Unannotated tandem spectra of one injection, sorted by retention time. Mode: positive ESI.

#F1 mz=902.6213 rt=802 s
strong (>30%): 902.6207
weak (<5%): 115.0785 117.0919 157.1197 175.1328 186.1251 233.1763 255.1587 291.2124 302.2106 389.2609 447.2776 504.3267 505.3339 563.3632 679.4439 681.4667 737.5010 795.5176 848.2173 854.5648 900.6085

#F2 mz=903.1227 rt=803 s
strong (>30%): 903.1216
weak (<5%): 115.0764 117.0902 157.1024 157.1225 233.1708 244.1684 273.1805 273.2068 388.2455 390.2527 447.2917 621.4219 679.4590 735.5087 737.5010 738.4904 795.5410 796.5466 853.5947 879.9851 899.6028

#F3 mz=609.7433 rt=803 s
strong (>30%): 609.7439
medium (5-30%): 313.1919
weak (<5%): 117.0926 261.1324 310.2465 331.1983 333.2455 355.2686 371.2462 380.2546 389.2482 400.2593 409.2670 429.2803 433.2719 438.2914 447.2862 467.3020 493.3183 564.3628 589.2535 607.4042

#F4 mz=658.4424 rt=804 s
strong (>30%): 658.4426
medium (5-30%): 175.1301 251.2336 280.2664 308.2590 309.2537 413.2925
weak (<5%): 115.0771 117.0922 145.0618 149.1291 186.1190 233.2239 355.2583 380.2433 395.2897 400.7502 429.2881 610.0823 621.4131 656.4246 656.6827

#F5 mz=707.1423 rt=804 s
strong (>30%): 707.1385
medium (5-30%): 157.1228 175.1343 389.2495
weak (<5%): 108.0852 137.1054 184.0702 233.1715 361.2184 405.2448 435.2558 449.2720 491.2985 534.5208 554.3592 563.3557 563.4988 619.4120 690.7089 704.2070 704.4500 705.5189

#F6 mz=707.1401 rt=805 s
strong (>30%): 707.1406
medium (5-30%): 115.0760 117.0918 175.1273 215.1326 233.1691 389.2541 447.2902 475.3029 487.3185 491.3114 493.2879 505.3297 534.5234 551.3414 563.3759 563.4919 622.4052 668.2154 671.9302 688.5081 705.5863

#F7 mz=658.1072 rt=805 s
strong (>30%): 145.0614 308.2538 357.2749 658.1121
medium (5-30%): 124.0812 157.1250 158.1227 159.1128 175.1451 215.1488 231.2163 233.1716 237.2174 251.2325 270.2737 280.2657 281.2662 296.1911 358.3140 447.2849 487.3179 505.3370

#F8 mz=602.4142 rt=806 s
strong (>30%): 175.1355 313.1989 319.2243 321.2369 323.2549 342.2189 380.2383 380.7407 389.2465 409.2564 409.7690 438.2861 445.2615 467.3096 599.4691
medium (5-30%): 273.1658 322.2413 381.2442 408.2550 429.2893 466.8038 563.3688

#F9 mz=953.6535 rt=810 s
strong (>30%): 953.6512
medium (5-30%): 175.1338 715.4254 897.6014
weak (<5%): 179.0647 179.1140 215.1372 219.1491 332.2050 404.2478 428.7324 491.3248 515.3041 521.3351 550.3484 680.4715 724.4821 733.1807 736.2231 783.5462 796.5491 846.1804

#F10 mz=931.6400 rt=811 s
strong (>30%): 931.6379
medium (5-30%): 117.0908 233.1738
weak (<5%): 99.0853 115.0753 157.1221 175.1311 177.1230 186.1256 195.1450 244.1655 389.2706 390.2459 505.3283 564.3856 614.4357 621.4132 679.4363 795.5138 845.5961 853.5958 894.4078

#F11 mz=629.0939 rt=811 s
strong (>30%): 629.0889
medium (5-30%): 108.0873 115.0752 117.0937 137.1057 166.1268 175.1331 186.1203 198.1136 273.2036 317.1953 331.2094 380.2520 389.2439 409.2852 438.2848 447.2984 448.3025 505.3318 621.4100 627.0449 627.4905

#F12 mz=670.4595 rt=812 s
strong (>30%): 108.0835 117.0928 157.1208 175.1336 309.2541 355.2626 366.2272 371.2454 380.2435 389.2498 395.2497 409.2616 424.2700 438.2855 453.2910 460.2954 467.7999 482.3112 511.3376 540.3491 668.1221 668.4490

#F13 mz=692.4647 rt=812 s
strong (>30%): 692.4626
medium (5-30%): 117.0919 157.1180 175.1317 177.1214 233.1722 248.1163 299.2465 404.2319 433.2557 463.2790 471.7996 479.9790 509.9826 522.5220 529.3129 545.3621 640.4367 653.6902 679.4445 689.5206 690.4671

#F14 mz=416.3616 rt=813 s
strong (>30%): 151.0755
medium (5-30%): 123.0791 150.0671 152.0806 177.0895 191.1064 416.3628
weak (<5%): 164.0823 192.1095

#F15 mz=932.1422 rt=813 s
strong (>30%): 932.1426
weak (<5%): 115.0806 117.0943 137.1165 157.1162 175.1321 186.1227 215.1441 233.1703 291.2154 291.8574 331.2060 371.2435 379.2383 621.4189 679.4464 737.4965 795.5335 797.5216 911.6459 928.7669 929.1675

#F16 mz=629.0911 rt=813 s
strong (>30%): 629.0881
medium (5-30%): 117.0928 409.2695
weak (<5%): 175.1302 177.1259 233.1761 331.2085 347.2115 389.2476 390.2570 433.2765 438.2741 445.2782 447.2943 448.2967 467.3081 487.3129 505.3407 563.3705 609.3954 621.4171 626.4766

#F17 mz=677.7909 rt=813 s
strong (>30%): 677.7889
medium (5-30%): 311.2693 357.2761 358.2758 380.2531 389.2507 517.3348
weak (<5%): 137.1085 175.1358 177.1107 234.1764 247.1751 265.2455 273.1872 352.2116 380.7472 424.2686 467.3134 477.3291 508.5119 581.3716 621.4199

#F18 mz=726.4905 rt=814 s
strong (>30%): 726.4850
medium (5-30%): 108.0840 117.0908 273.1829 380.2348 409.2773 563.3536
weak (<5%): 133.0885 175.1385 233.1760 291.2183 389.2589 417.2840 468.2991 493.2972 607.4000 682.4309 709.6264 712.4583 721.4001 723.5745 724.4922

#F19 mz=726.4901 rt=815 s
strong (>30%): 726.4848
medium (5-30%): 117.0899 197.1135 233.1720 454.2849 525.3462
weak (<5%): 175.1326 333.1877 371.2376 403.2483 447.2901 449.2829 545.3681 592.3884 624.4175 665.4370 668.6997 680.4603 681.4438 699.4558 721.4751 723.5217

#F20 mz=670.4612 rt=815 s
strong (>30%): 108.0870 157.1010 175.1304 186.1221 251.2391 323.2531 366.2291 366.7304 371.2491 395.2468 409.2739 424.2679 447.2857 453.2959 453.7990 467.3071 482.3145 506.3241 511.3314 511.8315 668.1028 668.4637

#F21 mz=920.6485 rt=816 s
strong (>30%): 117.0912 175.1320 186.1219 215.1450 233.1703 389.2496 447.2866 505.3280 563.3755 621.4127 622.4164 679.4604 680.4599 737.4922 738.5116 795.5334 853.5800 854.5762 911.6236
medium (5-30%): 115.0762 331.2128 796.5535

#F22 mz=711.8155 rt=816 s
strong (>30%): 711.8109
medium (5-30%): 115.0763 117.0904 157.1167 195.1434 395.2396 429.2711 447.2898 467.3062 475.3023 507.3013 709.5150
weak (<5%): 197.1110 201.1054 224.1685 333.1871 371.2339 389.2553 524.3477 621.4128 647.3859 679.4603

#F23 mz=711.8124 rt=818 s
strong (>30%): 711.8105
medium (5-30%): 166.1241 175.1302 186.1210 447.2857 505.3322
weak (<5%): 108.0902 115.0759 117.0885 132.1035 233.1744 371.2347 395.2490 448.3040 463.2783 533.8492 562.3649 583.3934 621.4074 707.7835 709.4582 710.2076

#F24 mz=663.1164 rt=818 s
strong (>30%): 663.1137
medium (5-30%): 117.0914 120.0414 138.0536 173.1306 175.1343 177.1134 217.1933 233.1687 267.2097 389.2475 405.3492 406.3484 409.2547 431.2839 527.3894 542.3910 554.3690 659.9381 660.1837 660.4376
weak (<5%): 528.3862

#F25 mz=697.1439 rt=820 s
strong (>30%): 697.1367
medium (5-30%): 108.0841 115.0809 117.0923 157.1044 175.1316 233.1746 262.8268 291.2177 387.2458 389.2433 405.2472 447.2898 505.3288 522.5169 563.3743 569.8737 693.4518 695.5118
weak (<5%): 521.3240 524.6468 694.2035

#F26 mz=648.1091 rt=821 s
strong (>30%): 648.1014
medium (5-30%): 389.2516 438.3022 447.2948 549.3629 621.4147 645.5047
weak (<5%): 108.0853 115.0758 137.1045 157.1189 166.1255 175.1294 195.1526 313.1901 331.2044 380.2397 429.2628 467.3056 505.3251 561.4155 645.4326

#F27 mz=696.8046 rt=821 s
strong (>30%): 696.8010
medium (5-30%): 108.0882 117.0882 175.1321 233.1707 389.2492
weak (<5%): 115.0747 157.1243 166.1233 259.1679 409.2657 409.7887 447.2915 448.2783 458.3106 496.3163 505.3346 560.4982 563.3704 579.3741 580.3821 593.3859

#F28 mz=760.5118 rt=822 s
strong (>30%): 760.5056
medium (5-30%): 117.0903 184.0767 215.1430 409.7754 548.3510
weak (<5%): 151.0837 245.1533 255.1508 309.2553 435.2598 453.2968 461.2961 464.2822 486.2781 539.4109 621.4132 681.4507 711.8124 738.4855 758.4933 758.5282

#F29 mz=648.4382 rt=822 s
strong (>30%): 648.4359
medium (5-30%): 447.2941
weak (<5%): 108.0854 115.0783 117.0920 118.0965 175.1290 186.1219 201.1308 291.2188 313.1940 351.2149 371.2339 380.2395 389.2469 400.2573 438.2829 505.3377 506.3337 525.3556 563.3809 621.4101

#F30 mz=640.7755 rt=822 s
strong (>30%): 117.0910 175.1321 186.1240 233.1762 293.1747 313.1978 331.1996 342.2139 351.2202 380.2414 389.2492 409.2638 429.2817 438.2857 438.7811 447.2899 448.2916 496.3322 496.8253 505.3378 525.3375 554.3714

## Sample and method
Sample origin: Homo sapiens
MS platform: maXis
Study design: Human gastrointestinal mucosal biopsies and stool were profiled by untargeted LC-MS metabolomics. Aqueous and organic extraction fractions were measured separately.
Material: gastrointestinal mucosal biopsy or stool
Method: aqueous extract, maXis
Title: Human dataset
